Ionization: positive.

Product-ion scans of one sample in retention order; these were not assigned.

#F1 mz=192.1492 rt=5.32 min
188.9248 -- 11
139.0632 -- 8
136.0488 -- 8
135.0446 -- 56
134.0678 -- 26
133.0903 -- 8
133.0660 -- 100
130.9812 -- 7
119.0445 -- 8
107.0485 -- 51
106.0731 -- 7
105.1418 -- 8
105.0692 -- 85
105.0398 -- 7
92.8987 -- 8
81.0342 -- 15
79.0630 -- 8
79.0546 -- 14

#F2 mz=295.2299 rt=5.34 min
278.1882 -- 37
277.2003 -- 6
236.1741 -- 26
226.0059 -- 5
224.1371 -- 7
218.0184 -- 5
208.1334 -- 5
207.1191 -- 6
207.1097 -- 6
153.0424 -- 20
152.0738 -- 14
152.0572 -- 100
147.0662 -- 9
139.0869 -- 10
135.0350 -- 6
130.0468 -- 6
123.0885 -- 6
110.0333 -- 9

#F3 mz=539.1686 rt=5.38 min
521.1290 -- 97
493.1532 -- 42
493.1314 -- 100
479.1103 -- 43
475.1187 -- 79
461.1001 -- 44
451.1276 -- 45
433.1116 -- 43
433.0987 -- 45
415.0995 -- 46
369.0957 -- 44
365.1187 -- 49
307.1118 -- 71
287.0894 -- 53
244.0845 -- 45
242.0652 -- 62
241.0842 -- 41
180.0653 -- 58

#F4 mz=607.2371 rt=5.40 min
587.5431 -- 26
508.5413 -- 32
465.1782 -- 31
442.1308 -- 49
395.1329 -- 27
390.7480 -- 25
367.1409 -- 39
362.1127 -- 24
353.8408 -- 25
302.1211 -- 46
300.1048 -- 34
290.1355 -- 51
286.0717 -- 25
272.1239 -- 100
252.0663 -- 27
248.0117 -- 26
197.1256 -- 24
91.0518 -- 26

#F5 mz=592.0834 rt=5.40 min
503.0534 -- 38
498.1269 -- 34
444.0532 -- 48
444.0477 -- 66
444.0418 -- 35
426.0370 -- 50
416.0568 -- 100
382.0516 -- 45
316.0356 -- 44
292.0526 -- 36
289.0518 -- 33
271.0326 -- 50
243.0454 -- 31
242.0320 -- 30
226.0391 -- 36
225.0358 -- 31
182.0814 -- 34
166.0770 -- 40

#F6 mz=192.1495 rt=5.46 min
166.0839 -- 4
158.0900 -- 4
153.0021 -- 4
137.0900 -- 5
135.0433 -- 60
134.0703 -- 12
133.0658 -- 100
122.0382 -- 8
115.0516 -- 4
111.0412 -- 5
110.0706 -- 4
107.0498 -- 15
106.0754 -- 10
105.0703 -- 84
103.0536 -- 4
89.0385 -- 9
79.0549 -- 4

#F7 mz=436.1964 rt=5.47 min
391.1053 -- 29
360.0915 -- 38
308.0960 -- 30
307.1304 -- 100
290.1209 -- 38
290.1041 -- 86
289.1222 -- 92
272.1001 -- 36
272.0910 -- 34
271.1204 -- 39
271.1092 -- 37
204.1355 -- 29
187.0989 -- 29
162.0242 -- 98
130.0491 -- 49
127.0491 -- 31
111.0799 -- 47
84.0448 -- 40

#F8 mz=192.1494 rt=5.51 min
135.0437 -- 40
134.0684 -- 20
133.0868 -- 7
133.0654 -- 100
107.0491 -- 17
106.0732 -- 8
105.0698 -- 72
105.0359 -- 6
103.0536 -- 5
90.0459 -- 6
89.0382 -- 8
79.0551 -- 8

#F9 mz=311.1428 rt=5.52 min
309.1730 -- 20
264.1237 -- 16
216.0892 -- 15
208.1102 -- 15
202.0848 -- 18
182.0808 -- 100
165.0734 -- 18
165.0537 -- 46
136.0740 -- 52
136.0639 -- 13
130.0478 -- 13
121.0783 -- 19
120.0540 -- 15
119.0486 -- 13
95.0503 -- 15
91.0533 -- 44
84.0469 -- 14
84.0406 -- 15

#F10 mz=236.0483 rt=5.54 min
218.0930 -- 27
194.0037 -- 36
188.0717 -- 23
179.0668 -- 29
177.0535 -- 64
176.9851 -- 100
169.0783 -- 24
153.9522 -- 23
152.9990 -- 65
152.0568 -- 32
149.0571 -- 23
145.9652 -- 28
143.0082 -- 25
132.9932 -- 24
125.0043 -- 68
120.9596 -- 30
118.9422 -- 37
106.9949 -- 31

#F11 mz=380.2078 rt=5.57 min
376.1918 -- 6
362.1783 -- 18
318.9965 -- 6
290.6912 -- 6
274.0695 -- 7
266.1126 -- 6
250.1424 -- 19
250.1246 -- 100
233.0973 -- 8
232.1115 -- 6
204.1027 -- 5
165.0105 -- 6
152.0700 -- 6
144.0481 -- 5
136.0560 -- 5
134.0270 -- 17
118.0927 -- 5
88.0201 -- 16

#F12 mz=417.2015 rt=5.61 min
355.1436 -- 81
288.1390 -- 100
286.1287 -- 87
285.0706 -- 48
271.1293 -- 84
266.1476 -- 54
214.1023 -- 51
207.0789 -- 91
203.1198 -- 57
184.0605 -- 55
183.0745 -- 78
157.0870 -- 87
157.0753 -- 51
144.0801 -- 88
143.0750 -- 76
116.0719 -- 48
110.0690 -- 54
84.0402 -- 91

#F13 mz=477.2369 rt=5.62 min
461.1622 -- 4
418.1866 -- 18
417.1754 -- 100
372.1552 -- 11
288.1385 -- 7
272.1195 -- 4
243.1123 -- 5
225.1048 -- 6
202.0965 -- 10
186.0829 -- 6
159.0926 -- 9
158.0628 -- 7
157.0747 -- 5

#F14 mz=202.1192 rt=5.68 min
199.0496 -- 56
184.0958 -- 68
176.9834 -- 58
166.0879 -- 56
159.9645 -- 62
147.0566 -- 62
146.0577 -- 54
142.0779 -- 80
136.9699 -- 60
136.9592 -- 64
133.0073 -- 58
132.9685 -- 60
125.9635 -- 60
113.9622 -- 96
113.0310 -- 70
105.0571 -- 100
98.0285 -- 54
91.0533 -- 76

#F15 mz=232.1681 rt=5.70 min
173.0820 -- 21
144.1016 -- 7
86.0328 -- 7
85.0287 -- 100

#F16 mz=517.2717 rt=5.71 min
251.1300 -- 7
251.1178 -- 7
250.1501 -- 6
250.1181 -- 100
233.1041 -- 5
232.1096 -- 23
187.0863 -- 7
121.0986 -- 5
121.0762 -- 36
84.0808 -- 4

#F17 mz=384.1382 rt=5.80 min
253.0750 -- 11
252.0734 -- 100
234.0624 -- 4
192.0520 -- 14
188.0570 -- 17
162.0775 -- 27
148.0619 -- 6
136.0619 -- 10

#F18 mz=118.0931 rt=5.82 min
114.9629 -- 37
111.9383 -- 100
107.0355 -- 77
91.0562 -- 89
87.0021 -- 69

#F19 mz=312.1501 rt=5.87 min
297.1427 -- 34
257.0292 -- 20
249.9902 -- 19
238.0654 -- 21
208.0562 -- 19
196.1018 -- 21
194.0641 -- 23
181.0902 -- 19
180.0891 -- 100
164.0719 -- 23
163.0832 -- 19
160.0981 -- 21
153.0570 -- 20
146.9898 -- 19
138.0362 -- 20
135.0330 -- 19
110.0698 -- 42
82.0278 -- 20

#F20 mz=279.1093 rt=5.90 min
236.0831 -- 16
219.0577 -- 37
203.0027 -- 23
201.0474 -- 18
194.9983 -- 26
179.0002 -- 26
177.9961 -- 19
176.9864 -- 100
158.9738 -- 16
154.9635 -- 17
153.9485 -- 20
149.0242 -- 85
145.0770 -- 17
136.9527 -- 24
136.0765 -- 16
136.0645 -- 23
135.9467 -- 30
130.9799 -- 27

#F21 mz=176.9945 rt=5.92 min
175.1249 -- 25
171.9970 -- 31
161.0331 -- 20
160.1310 -- 37
158.1016 -- 19
157.0746 -- 47
149.9912 -- 23
148.1129 -- 23
148.0943 -- 35
138.9622 -- 29
137.0421 -- 100
132.0733 -- 27
130.0649 -- 52
125.0050 -- 19
121.0269 -- 25
119.0612 -- 22
106.9891 -- 41
97.0926 -- 27

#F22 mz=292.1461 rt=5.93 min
258.0364 -- 19
253.1247 -- 20
229.0902 -- 28
227.0913 -- 26
218.8760 -- 18
217.1288 -- 22
203.0980 -- 20
186.0931 -- 18
170.0651 -- 24
167.0264 -- 19
166.0958 -- 18
163.9994 -- 21
148.9861 -- 19
146.0572 -- 48
145.0800 -- 19
130.0491 -- 34
121.0741 -- 20
118.0695 -- 100

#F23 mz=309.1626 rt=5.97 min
275.9283 -- 38
244.9740 -- 36
229.0957 -- 36
220.0815 -- 64
218.8647 -- 34
214.0719 -- 36
202.0739 -- 35
196.0939 -- 100
195.1233 -- 35
194.1297 -- 63
194.0812 -- 40
191.1155 -- 46
178.0901 -- 47
144.0830 -- 36
129.0629 -- 35
128.0753 -- 35
120.0808 -- 69
109.0788 -- 34

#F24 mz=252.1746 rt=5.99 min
237.1310 -- 8
235.1057 -- 8
212.1344 -- 8
197.1257 -- 8
194.1068 -- 9
194.0894 -- 16
193.0819 -- 100
175.0905 -- 8
175.0749 -- 21
167.0620 -- 8
129.0682 -- 9
121.0777 -- 16
119.0837 -- 15
103.0521 -- 16
93.0689 -- 18
92.0537 -- 9
91.0589 -- 20
83.0835 -- 8

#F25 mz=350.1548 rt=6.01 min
332.1219 -- 28
304.1234 -- 13
287.1023 -- 18
286.1172 -- 10
221.0922 -- 12
205.0725 -- 20
204.0852 -- 20
204.0663 -- 100
203.0820 -- 30
186.0551 -- 10
175.0857 -- 33
160.0746 -- 12
159.0656 -- 11
158.0618 -- 35
147.0742 -- 11
130.0664 -- 51
130.0510 -- 13
103.0531 -- 13

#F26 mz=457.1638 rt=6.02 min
428.7250 -- 18
413.1798 -- 20
411.8665 -- 17
411.1616 -- 18
394.0961 -- 21
382.1191 -- 17
382.1145 -- 29
382.1073 -- 18
382.0938 -- 24
369.9619 -- 17
328.1237 -- 34
328.0936 -- 71
297.8339 -- 16
213.1032 -- 17
208.0459 -- 17
166.0337 -- 40
142.0131 -- 20
140.0171 -- 100

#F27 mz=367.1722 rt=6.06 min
350.1424 -- 20
349.1389 -- 61
333.1199 -- 22
332.1150 -- 41
332.0907 -- 24
331.1267 -- 22
276.1245 -- 55
258.1121 -- 44
229.0966 -- 100
188.0874 -- 27
188.0711 -- 69
159.0912 -- 20
156.0801 -- 20
146.0597 -- 27
144.0805 -- 59
132.0835 -- 40
130.0628 -- 25
118.0662 -- 33

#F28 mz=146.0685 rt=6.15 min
144.0802 -- 48
143.0743 -- 14
119.0704 -- 13
118.0900 -- 4
118.0651 -- 100
117.0709 -- 13
117.0569 -- 24
116.0583 -- 12
115.0569 -- 10
92.0556 -- 7
91.0711 -- 6
91.0544 -- 36
90.0453 -- 10
89.0377 -- 23

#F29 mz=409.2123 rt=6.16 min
206.1013 -- 7
205.0983 -- 51
189.0738 -- 12
188.0711 -- 100
170.0599 -- 5
159.0923 -- 6
147.0644 -- 5
146.0605 -- 44
144.0807 -- 14
118.0655 -- 7

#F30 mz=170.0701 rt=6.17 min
159.9723 -- 11
153.0590 -- 10
149.9631 -- 6
142.0676 -- 29
142.0561 -- 11
138.0309 -- 11
130.0631 -- 10
118.0378 -- 9
116.9741 -- 9
116.0604 -- 13
115.0549 -- 100
114.0391 -- 8
109.0276 -- 9
103.9476 -- 4
86.9379 -- 10
